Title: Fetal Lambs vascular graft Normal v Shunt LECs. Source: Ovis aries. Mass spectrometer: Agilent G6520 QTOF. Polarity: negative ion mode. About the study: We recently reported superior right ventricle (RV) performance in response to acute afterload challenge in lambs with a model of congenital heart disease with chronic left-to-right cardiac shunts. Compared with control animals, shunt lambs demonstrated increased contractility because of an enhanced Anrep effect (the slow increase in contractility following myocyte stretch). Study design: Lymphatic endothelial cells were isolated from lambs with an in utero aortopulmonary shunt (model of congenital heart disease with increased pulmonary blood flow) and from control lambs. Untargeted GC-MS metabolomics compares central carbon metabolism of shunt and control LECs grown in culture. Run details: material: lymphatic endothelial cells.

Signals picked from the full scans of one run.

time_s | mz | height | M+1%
1860 | 361.010 | 9.1e2 | -
1860 | 256.897 | 8.5e2 | -
1861 | 482.940 | 8.9e2 | -
1862 | 208.932 | 1.5e3 | -
1862 | 445.189 | 1.1e3 | -
1862 | 247.055 | 1.0e3 | -
1862 | 250.020 | 8.3e2 | -
1863 | 286.915 | 1.1e3 | -
1863 | 223.024 | 1.0e3 | -
1863 | 398.863 | 1.0e3 | -
1864 | 410.856 | 1.5e3 | -
1864 | 243.969 | 1.3e3 | -
1864 | 1008.027 | 1.0e3 | -
1864 | 208.936 | 8.1e2 | -
1865 | 304.986 | 1.5e3 | -
1865 | 434.888 | 1.0e3 | -
1865 | 544.963 | 1.0e3 | -
1865 | 422.836 | 8.7e2 | -
1866 | 978.977 | 1.5e3 | -
1866 | 691.975 | 1.2e3 | -
1866 | 201.110 | 1.1e3 | -
1866 | 780.029 | 1.1e3 | -
1866 | 380.976 | 8.9e2 | -
1867 | 295.226 | 8.2e2 | -
1868 | 293.184 | 1.4e3 | -
1868 | 155.946 | 9.9e2 | -
1868 | 222.025 | 9.6e2 | -
1870 | 438.856 | 1.3e3 | -
1870 | 404.976 | 9.6e2 | -
1872 | 398.859 | 9.4e2 | -
1873 | 352.853 | 1.5e3 | -
1873 | 285.100 | 1.3e3 | -
1873 | 310.903 | 8.5e2 | -
1873 | 297.150 | 8.3e2 | -
1874 | 997.014 | 1.5e3 | -
1874 | 201.114 | 1.3e3 | -
1874 | 182.963 | 1.1e3 | -
1875 | 304.989 | 1.4e3 | -
1875 | 486.945 | 9.2e2 | -
1876 | 174.959 | 9.6e2 | -
